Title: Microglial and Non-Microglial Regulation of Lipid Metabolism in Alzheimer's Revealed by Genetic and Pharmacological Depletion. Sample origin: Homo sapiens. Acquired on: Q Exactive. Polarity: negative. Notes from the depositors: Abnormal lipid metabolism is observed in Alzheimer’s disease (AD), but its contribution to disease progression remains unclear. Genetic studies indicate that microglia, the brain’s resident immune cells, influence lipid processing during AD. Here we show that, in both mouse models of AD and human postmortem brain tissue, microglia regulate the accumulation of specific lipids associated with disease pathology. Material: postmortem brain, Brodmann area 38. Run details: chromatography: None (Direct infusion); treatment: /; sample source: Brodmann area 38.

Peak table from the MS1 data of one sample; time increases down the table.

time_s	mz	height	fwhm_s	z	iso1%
3	678.459	7.9e4	4	-	-
3	795.437	5.9e4	4	-	-
3	819.530	1.0e5	3	-	-
3	880.507	9.8e4	3	-	-
3	798.558	9.4e4	3	-	-
3	765.519	8.7e4	3	-	-
3	821.547	8.4e4	3	-	-
3	844.596	7.6e4	2	-	-
3	559.948	7.4e4	17	-	-
3	814.587	7.2e4	3	-	-
3	752.554	7.1e4	4	-	-
3	879.494	6.7e4	5	-	-
3	759.495	6.6e4	8	-	-
3	827.512	6.5e4	9	-	-
3	889.664	6.2e4	8	-	-
3	727.368	6.1e4	10	-	-
3	746.527	5.8e4	3	-	-
3	759.933	5.5e4	3	-	-
3	931.629	5.3e4	3	-	-
3	710.368	5.1e4	3	-	-
3	865.648	4.7e4	3	-	-
3	873.671	4.5e4	3	-	-
3	872.562	4.2e4	7	-	-
3	944.797	4.1e4	4	-	-
3	840.601	3.5e4	2	-	-
4	764.004	4.4e4	2	-	-
5	581.868	5.1e4	3	-	-
6	781.527	8.2e4	7	-	-
6	908.529	6.5e4	10	-	-
6	766.564	5.6e4	15	-	-
6	915.488	4.9e4	4	-	-
6	723.511	4.1e4	5	-	-
6	694.352	3.9e4	10	-	-
6	868.509	2.9e4	3	-	-
7	902.490	9.4e4	5	-	-
7	844.527	8.4e4	9	-	-
7	864.602	7.3e4	9	-	-
7	814.588	7.3e4	3	-	-
7	817.529	6.9e4	10	-	-
7	843.510	6.5e4	4	-	-
7	701.486	6.5e4	5	-	-
7	576.948	6.0e4	7	-	-
7	856.500	5.8e4	4	-	-
7	743.536	5.7e4	4	-	-
7	935.660	9.0e4	5	-	-
7	685.584	8.7e4	7	-	-
7	872.666	8.6e4	6	-	-
7	752.507	8.5e4	3	-	-
7	629.541	8.3e4	6	-	-
7	772.507	8.0e4	7	-	-
7	698.966	7.5e4	6	-	-
7	607.380	7.4e4	9	-	-
7	773.488	7.1e4	3	-	-
7	854.491	6.7e4	5	-	-
7	765.303	6.6e4	4	-	-
7	949.476	5.9e4	3	-	-
7	840.600	5.6e4	4	-	-
7	638.289	5.3e4	4	-	-
7	552.188	5.3e4	4	-	-
7	856.529	5.1e4	5	-	-
7	834.780	4.7e4	3	-	-
7	834.260	4.7e4	3	-	-
8	678.238	3.5e4	3	-	-
9	871.562	1.0e5	6	-	-
9	959.780	5.4e4	9	-	-
9	840.525	4.9e4	6	-	-
9	718.459	3.9e4	4	-	-
9	709.457	3.0e4	4	-	-
9	581.867	6.9e4	6	-	-
9	943.796	5.4e4	15	-	-
9	818.498	5.4e4	5	-	-
9	815.592	5.3e4	7	-	-
9	687.264	4.8e4	3	-	-
9	679.500	4.5e4	9	-	-
9	601.491	4.4e4	9	-	-
10	723.257	7.2e4	22	-	-
10	724.443	4.0e4	3	-	-
11	851.519	5.6e4	7	-	-
11	609.283	4.5e4	5	-	-
11	657.480	3.2e4	4	-	-
11	874.646	7.0e4	7	-	-
11	746.503	6.2e4	7	-	-
11	634.331	6.0e4	10	-	-
11	906.651	5.3e4	10	-	-
11	714.464	4.4e4	4	-	-
13	799.527	6.9e4	5	-	-
13	772.479	6.2e4	4	-	-
13	972.825	5.6e4	4	-	-
13	743.536	4.6e4	5	-	-
13	765.519	4.4e4	4	-	-
14	823.575	6.6e4	4	-	-
14	876.579	5.0e4	10	-	-
14	617.867	8.2e4	12	-	-
14	977.779	7.4e4	10	-	-
14	572.476	6.8e4	7	-	-
14	559.467	6.2e4	4	-	-
14	908.529	6.1e4	3	-	-
14	630.372	5.7e4	12	-	-
14	553.181	5.6e4	7	-	-
14	842.498	5.5e4	4	-	-
